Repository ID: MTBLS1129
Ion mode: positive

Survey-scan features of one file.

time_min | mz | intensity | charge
0.60 | 374.025 | 3.3e4 | -
0.60 | 409.001 | 3.1e4 | 1
0.60 | 205.021 | 3.0e4 | -
0.60 | 295.061 | 1.7e4 | 1
0.60 | 117.517 | 1.2e4 | -
0.60 | 236.970 | 1.2e4 | -
0.60 | 120.019 | 1.2e4 | 1
0.60 | 138.671 | 1.0e4 | -
0.60 | 108.513 | 9.6e3 | -
0.60 | 292.000 | 8.5e3 | 2
0.60 | 341.058 | 7.8e3 | 1
0.60 | 327.002 | 6.4e3 | -
0.60 | 88.001 | 6.0e3 | -
0.60 | 216.020 | 5.8e3 | -
0.60 | 394.984 | 4.3e3 | -
0.61 | 237.989 | 2.4e4 | -
0.61 | 247.138 | 1.2e4 | -
0.61 | 239.009 | 7.9e3 | -
0.61 | 499.026 | 5.2e3 | -
0.61 | 234.028 | 4.7e3 | -
0.61 | 97.005 | 4.0e3 | -
0.61 | 290.977 | 4.0e3 | -
0.61 | 117.520 | 1.0e4 | -
0.63 | 258.943 | 7.4e3 | -
0.63 | 166.072 | 4.8e3 | -
0.63 | 404.016 | 4.6e3 | -
0.64 | 128.951 | 1.9e4 | -
0.64 | 110.008 | 2.4e4 | -
0.65 | 203.033 | 4.0e3 | -
0.67 | 150.077 | 1.2e4 | -
0.67 | 209.022 | 6.1e3 | -
0.68 | 250.025 | 7.2e3 | -
0.68 | 343.020 | 6.2e3 | -
0.68 | 278.020 | 6.0e3 | -
0.68 | 297.038 | 4.9e3 | -
0.68 | 296.031 | 4.3e3 | -
0.68 | 232.013 | 1.4e4 | -
0.68 | 320.031 | 1.0e4 | -
0.68 | 288.962 | 7.7e3 | -
0.68 | 227.035 | 7.3e3 | -
0.68 | 84.044 | 7.1e3 | -
0.68 | 229.973 | 6.0e3 | -
0.68 | 366.036 | 5.8e3 | 1
0.68 | 125.517 | 5.7e3 | -
0.68 | 181.021 | 4.8e3 | -
0.68 | 257.059 | 4.5e3 | -
0.68 | 202.518 | 4.1e3 | -
0.68 | 135.028 | 3.9e3 | -
0.68 | 158.153 | 3.8e3 | -
0.69 | 167.997 | 6.8e3 | -
0.69 | 223.032 | 6.0e3 | 2
0.69 | 172.014 | 5.9e3 | -
0.69 | 198.025 | 5.4e3 | -
0.69 | 116.511 | 4.3e3 | -
0.69 | 306.990 | 3.8e3 | -
0.70 | 273.038 | 9.1e3 | -
0.71 | 248.149 | 2.4e4 | 1
0.74 | 258.943 | 4.4e3 | -
0.74 | 281.086 | 3.8e3 | -
0.75 | 203.034 | 6.3e3 | -
0.75 | 232.927 | 4.0e3 | -
0.75 | 141.958 | 3.2e4 | -
0.75 | 182.985 | 3.8e3 | -
0.76 | 255.945 | 5.4e3 | -
0.76 | 165.047 | 5.5e3 | 2
0.77 | 185.023 | 4.7e3 | -
0.77 | 118.122 | 6.3e3 | -
0.78 | 273.955 | 6.7e3 | -
0.79 | 220.023 | 3.9e3 | -
0.79 | 206.049 | 3.9e3 | -
0.80 | 412.981 | 5.6e3 | -
0.81 | 151.034 | 4.8e3 | -
0.81 | 213.510 | 3.9e3 | -
0.82 | 171.534 | 2.6e4 | 2
0.82 | 313.051 | 1.8e4 | 1
0.82 | 346.018 | 1.2e4 | -
0.82 | 210.018 | 8.2e3 | -
0.82 | 181.025 | 7.3e3 | -
0.82 | 345.000 | 3.8e3 | -
0.82 | 261.057 | 2.3e4 | 1
0.82 | 264.051 | 1.2e4 | -
0.82 | 380.996 | 9.3e3 | -
0.82 | 196.986 | 8.0e3 | -
0.82 | 180.539 | 5.1e3 | -
0.83 | 162.529 | 1.8e4 | -
0.83 | 192.008 | 1.0e4 | -
0.83 | 405.060 | 6.4e3 | 2
0.83 | 364.063 | 5.9e3 | -
0.83 | 133.048 | 3.9e3 | -
0.83 | 203.007 | 2.0e4 | -
0.83 | 347.038 | 1.0e4 | -
0.83 | 405.055 | 6.4e3 | 2
0.83 | 251.084 | 4.4e3 | -
0.84 | 573.098 | 5.3e3 | 1
0.84 | 283.024 | 1.5e4 | -
0.84 | 231.082 | 3.8e3 | -
0.84 | 373.560 | 3.8e3 | -
0.85 | 562.065 | 4.6e3 | -
0.85 | 464.097 | 1.9e4 | 1
0.85 | 121.064 | 1.2e4 | 1
0.85 | 527.092 | 4.8e3 | 1
0.85 | 200.127 | 4.2e3 | -
0.86 | 204.063 | 1.9e4 | 1
0.86 | 118.064 | 1.5e4 | -
0.86 | 109.064 | 4.8e3 | -
0.86 | 117.057 | 4.7e3 | -
0.86 | 103.054 | 4.6e3 | -
0.86 | 401.101 | 1.5e4 | 1
0.86 | 250.054 | 5.4e3 | -
0.86 | 241.156 | 3.9e3 | -
0.87 | 317.997 | 1.1e4 | 1
0.87 | 220.026 | 6.8e3 | -
0.87 | 349.986 | 5.7e3 | -
0.87 | 77.038 | 4.7e3 | -
0.87 | 236.995 | 4.0e3 | -
0.87 | 327.031 | 8.2e3 | -
0.88 | 248.149 | 8.8e3 | -
0.88 | 137.045 | 2.7e4 | -
0.88 | 230.184 | 1.4e4 | -
0.89 | 255.942 | 5.3e3 | -
0.89 | 170.012 | 5.1e3 | -
0.90 | 322.076 | 8.3e3 | -
0.90 | 180.515 | 5.1e3 | -
0.91 | 189.007 | 1.6e4 | -
0.91 | 344.057 | 8.3e3 | 1
0.91 | 360.022 | 7.0e3 | 1
0.91 | 173.030 | 4.8e3 | -
0.92 | 132.102 | 3.2e4 | 1
0.92 | 216.053 | 2.7e4 | 1
0.92 | 233.043 | 4.8e3 | -
0.92 | 347.148 | 3.9e3 | -
0.92 | 234.062 | 3.9e3 | -
0.92 | 86.096 | 3.0e4 | 1
0.92 | 189.521 | 5.5e3 | -
0.95 | 257.979 | 4.9e3 | -
0.95 | 220.023 | 4.4e3 | -
0.95 | 241.153 | 3.8e3 | -
0.96 | 118.122 | 5.0e3 | -
0.96 | 218.977 | 4.4e3 | -
0.96 | 126.990 | 3.8e3 | -
0.97 | 176.038 | 8.3e3 | -
0.97 | 121.064 | 6.8e3 | -
0.97 | 255.942 | 6.6e3 | -
0.99 | 234.065 | 1.1e4 | -
0.99 | 300.007 | 8.7e3 | -
0.99 | 275.090 | 7.8e3 | -
0.99 | 318.014 | 4.9e3 | -
0.99 | 323.125 | 4.7e3 | -
1.00 | 432.237 | 3.0e4 | 1
1.00 | 301.143 | 3.0e4 | 1
1.00 | 347.149 | 2.4e4 | 1
1.00 | 319.154 | 2.0e4 | 1
1.00 | 470.184 | 1.7e4 | 1
1.00 | 399.112 | 1.4e4 | 1
1.00 | 200.076 | 1.1e4 | -
1.00 | 364.137 | 8.7e3 | -
1.00 | 454.218 | 7.1e3 | -
1.00 | 268.020 | 6.5e3 | -
1.00 | 232.026 | 5.7e3 | -
1.00 | 360.183 | 5.3e3 | -
1.00 | 217.059 | 5.3e3 | -
1.00 | 488.194 | 5.0e3 | 1
1.00 | 331.171 | 4.8e3 | 1
1.00 | 317.115 | 4.3e3 | -
1.00 | 416.260 | 4.2e3 | 1
1.00 | 516.187 | 4.2e3 | 1
1.00 | 341.134 | 3.9e3 | -
1.00 | 623.258 | 3.8e3 | -
1.00 | 286.026 | 4.5e3 | -
1.00 | 462.199 | 4.0e3 | 2
1.00 | 238.036 | 3.8e3 | -
1.01 | 403.104 | 4.5e3 | -
1.01 | 327.053 | 4.2e3 | -
1.01 | 385.125 | 6.9e3 | -
1.01 | 359.043 | 3.8e3 | -
1.02 | 88.952 | 3.2e4 | -
1.02 | 198.940 | 2.0e4 | -
1.02 | 77.037 | 1.7e4 | -
1.02 | 88.022 | 1.6e4 | -
1.02 | 194.153 | 1.4e4 | -
1.02 | 220.874 | 1.2e4 | -
1.02 | 318.876 | 1.2e4 | -
1.02 | 231.908 | 1.1e4 | -
1.02 | 91.053 | 1.1e4 | -
1.02 | 151.034 | 8.9e3 | -
1.05 | 129.979 | 3.9e3 | -
1.08 | 255.945 | 7.2e3 | -
1.08 | 257.975 | 5.9e3 | -
1.08 | 241.153 | 4.4e3 | -
1.10 | 257.979 | 6.0e3 | -
1.10 | 185.022 | 5.1e3 | -
1.11 | 189.008 | 4.6e3 | -
1.11 | 272.933 | 4.2e3 | -
1.13 | 136.930 | 4.3e3 | -
1.13 | 218.977 | 4.5e3 | -
1.14 | 182.985 | 3.8e3 | -
1.14 | 255.010 | 4.0e3 | -
1.15 | 280.095 | 3.8e3 | -
1.16 | 257.975 | 6.5e3 | -
1.17 | 129.979 | 4.0e3 | -
1.18 | 195.962 | 5.8e3 | -
1.19 | 279.089 | 5.6e3 | -
1.19 | 101.950 | 4.7e3 | -
1.20 | 255.006 | 4.2e3 | -
1.20 | 231.904 | 5.2e3 | -
1.21 | 165.047 | 7.7e3 | -
1.21 | 257.979 | 6.5e3 | -
1.22 | 130.015 | 4.1e3 | -
1.22 | 272.933 | 4.9e3 | -
1.23 | 158.961 | 8.0e3 | -
1.24 | 136.061 | 1.4e4 | -
1.24 | 290.085 | 8.8e3 | -
1.24 | 255.010 | 4.5e3 | -
1.25 | 268.103 | 3.1e4 | 1
1.26 | 257.975 | 6.9e3 | 1
1.27 | 348.069 | 9.6e3 | 1
1.27 | 241.979 | 3.9e3 | -
1.28 | 272.936 | 4.9e3 | -
1.28 | 239.966 | 3.9e3 | -
1.29 | 218.145 | 1.8e4 | -
1.29 | 159.968 | 1.1e4 | -
1.30 | 126.990 | 4.5e3 | -
1.31 | 185.114 | 6.0e3 | -
1.31 | 231.907 | 5.8e3 | -
1.34 | 130.966 | 1.7e4 | -
1.34 | 255.010 | 4.3e3 | -
1.35 | 279.092 | 6.3e3 | -
1.35 | 145.000 | 3.9e3 | -
1.36 | 236.999 | 4.7e3 | -
1.36 | 255.942 | 8.5e3 | -
1.37 | 236.070 | 3.4e4 | -
1.37 | 184.002 | 5.5e3 | -
1.37 | 218.151 | 1.4e4 | 1
1.37 | 129.978 | 4.4e3 | -
1.38 | 255.945 | 8.7e3 | -
1.38 | 185.115 | 5.8e3 | -
1.38 | 279.089 | 5.5e3 | -
1.38 | 289.927 | 4.3e3 | -
1.40 | 272.936 | 5.1e3 | -
1.40 | 154.990 | 6.5e3 | -
1.42 | 255.942 | 8.2e3 | -
1.42 | 218.977 | 4.9e3 | -
1.42 | 129.979 | 3.9e3 | -
1.43 | 274.965 | 3.9e3 | -
1.44 | 322.055 | 4.2e3 | -
1.44 | 257.975 | 7.8e3 | -
1.45 | 284.099 | 5.0e3 | -
1.46 | 152.056 | 2.7e4 | 1
1.46 | 241.979 | 3.8e3 | -
1.46 | 559.150 | 1.8e4 | 1
1.46 | 353.038 | 1.3e4 | 1
1.46 | 119.035 | 4.0e3 | -
1.47 | 306.080 | 9.4e3 | -
1.47 | 229.155 | 8.2e3 | -
1.47 | 560.147 | 3.8e3 | 1
1.47 | 220.999 | 9.4e3 | -
1.47 | 371.049 | 4.6e3 | -
1.48 | 159.027 | 1.2e4 | -
1.51 | 272.933 | 5.4e3 | -
1.52 | 362.889 | 3.0e4 | -
1.52 | 88.952 | 2.8e4 | -
1.52 | 141.000 | 2.3e4 | -
1.52 | 77.037 | 1.9e4 | -
1.52 | 198.939 | 1.7e4 | -
1.52 | 273.955 | 1.5e4 | -
1.52 | 88.022 | 1.5e4 | -
1.52 | 100.111 | 1.4e4 | -
1.52 | 318.878 | 1.3e4 | -
1.52 | 231.908 | 1.2e4 | -
1.52 | 350.836 | 1.1e4 | -
1.52 | 368.847 | 7.8e3 | -
1.52 | 427.997 | 4.2e3 | -
1.52 | 302.078 | 4.0e3 | -
1.53 | 177.954 | 1.1e4 | -
1.53 | 255.945 | 1.0e4 | -
1.53 | 112.006 | 5.0e3 | -
1.53 | 218.974 | 4.8e3 | -
1.53 | 182.985 | 4.3e3 | -
1.53 | 129.979 | 4.2e3 | -
1.54 | 110.008 | 3.1e4 | -
1.55 | 185.114 | 6.0e3 | -
1.55 | 145.002 | 3.9e3 | -
1.56 | 279.092 | 6.9e3 | -
1.57 | 111.009 | 5.0e3 | -
1.59 | 236.999 | 4.6e3 | -
1.60 | 176.554 | 4.6e3 | -
1.60 | 176.557 | 4.2e3 | -
1.63 | 279.092 | 6.4e3 | -
1.64 | 130.016 | 4.4e3 | -
1.65 | 257.975 | 6.9e3 | -
1.66 | 255.010 | 4.0e3 | -
1.67 | 185.114 | 6.1e3 | -
1.67 | 145.005 | 4.1e3 | -
1.68 | 255.945 | 9.8e3 | -
1.70 | 185.559 | 4.0e3 | -
1.70 | 255.942 | 8.1e3 | -
1.71 | 162.007 | 4.7e3 | -
1.71 | 255.006 | 4.0e3 | -
1.72 | 128.019 | 2.4e4 | -
1.72 | 118.122 | 1.1e4 | -
1.72 | 145.001 | 4.5e3 | -
1.74 | 273.955 | 1.5e4 | -
1.74 | 290.945 | 9.8e3 | -
1.74 | 236.999 | 4.4e3 | -
1.74 | 187.056 | 6.1e3 | -
1.74 | 357.076 | 4.0e3 | -
1.75 | 203.034 | 9.8e3 | -
1.75 | 79.018 | 8.2e3 | -
1.75 | 220.023 | 8.2e3 | -
1.76 | 291.050 | 5.0e3 | -
1.76 | 257.979 | 8.4e3 | -
1.76 | 293.074 | 7.0e3 | -
1.76 | 275.073 | 5.8e3 | -
1.77 | 255.945 | 8.6e3 | -
1.77 | 134.117 | 1.5e4 | 1
1.78 | 257.975 | 7.3e3 | -
1.78 | 236.995 | 4.1e3 | -
1.80 | 274.965 | 3.8e3 | -
1.82 | 272.936 | 5.3e3 | -
1.82 | 145.003 | 3.9e3 | -
1.82 | 297.105 | 3.9e3 | -
1.82 | 185.022 | 7.3e3 | -
1.83 | 136.073 | 7.3e3 | -
1.83 | 174.053 | 6.4e3 | -
1.83 | 239.966 | 4.3e3 | -
1.83 | 192.066 | 2.4e4 | 1
1.83 | 146.060 | 1.2e4 | -
1.83 | 209.092 | 1.2e4 | -
1.83 | 257.975 | 7.2e3 | -
1.83 | 70.013 | 5.6e3 | -
1.83 | 272.933 | 5.4e3 | -
1.83 | 246.206 | 4.6e3 | -
1.83 | 169.045 | 3.9e3 | -
1.85 | 160.987 | 1.6e4 | -
1.85 | 202.013 | 5.3e3 | -
1.86 | 255.942 | 1.0e4 | -
1.86 | 176.552 | 4.2e3 | -
1.86 | 167.013 | 1.1e4 | -
1.86 | 126.991 | 4.7e3 | -
1.87 | 542.067 | 1.3e4 | 1
1.87 | 327.058 | 1.2e4 | 2
1.87 | 630.081 | 1.1e4 | 1
1.87 | 334.519 | 5.7e3 | -
1.87 | 355.038 | 1.5e4 | 2
1.87 | 112.050 | 1.3e4 | -
1.87 | 338.048 | 5.2e3 | 2
1.87 | 346.534 | 4.7e3 | -
1.88 | 653.109 | 8.3e3 | -
1.88 | 285.083 | 7.4e3 | -
1.88 | 154.041 | 6.0e3 | -
1.88 | 247.167 | 4.0e3 | -
1.88 | 152.056 | 1.7e4 | -
1.88 | 354.030 | 1.0e4 | -
1.88 | 323.037 | 6.3e3 | -
1.89 | 479.582 | 1.2e4 | 2
1.89 | 669.109 | 8.9e3 | 1
1.89 | 498.553 | 6.3e3 | -
1.90 | 245.058 | 6.1e3 | -
1.90 | 352.001 | 4.1e3 | -
1.90 | 91.054 | 3.5e4 | 1
1.90 | 119.072 | 2.8e4 | -
1.90 | 572.138 | 2.3e4 | 1
1.90 | 93.069 | 2.1e4 | 1
1.90 | 131.049 | 2.1e4 | -
1.90 | 267.029 | 2.0e4 | 1
1.90 | 120.879 | 1.9e4 | -
1.90 | 77.038 | 1.9e4 | 1
1.90 | 204.034 | 1.6e4 | 1
1.90 | 302.001 | 1.4e4 | -
1.90 | 333.991 | 1.3e4 | -
1.90 | 188.068 | 1.3e4 | 1
1.90 | 654.095 | 1.2e4 | 1
1.90 | 534.192 | 1.1e4 | 1
1.90 | 453.063 | 9.7e3 | -
1.90 | 391.094 | 9.3e3 | 1
1.90 | 251.045 | 9.1e3 | -
1.90 | 117.056 | 9.1e3 | -
1.90 | 388.087 | 7.1e3 | -
1.90 | 467.078 | 5.3e3 | 1
1.90 | 272.021 | 4.6e3 | -
1.90 | 564.148 | 4.5e3 | 2
1.90 | 105.068 | 4.5e3 | -
1.90 | 166.319 | 4.5e3 | -
1.90 | 692.044 | 4.2e3 | -
1.90 | 556.168 | 4.2e3 | 2
1.90 | 346.525 | 3.9e3 | -
1.90 | 222.043 | 3.8e3 | -
1.91 | 247.128 | 1.8e4 | -
1.91 | 234.059 | 1.1e4 | 1
1.91 | 107.049 | 5.2e3 | -
1.91 | 210.051 | 5.1e3 | -
1.91 | 279.092 | 8.4e3 | -
1.92 | 310.175 | 9.1e3 | -
1.92 | 491.587 | 4.7e3 | 2
1.93 | 306.051 | 6.5e3 | -
1.93 | 462.103 | 4.2e3 | -
1.93 | 367.149 | 1.2e4 | 1
1.94 | 336.069 | 2.8e4 | 1
1.94 | 257.979 | 5.9e3 | -
1.94 | 441.222 | 4.8e3 | -
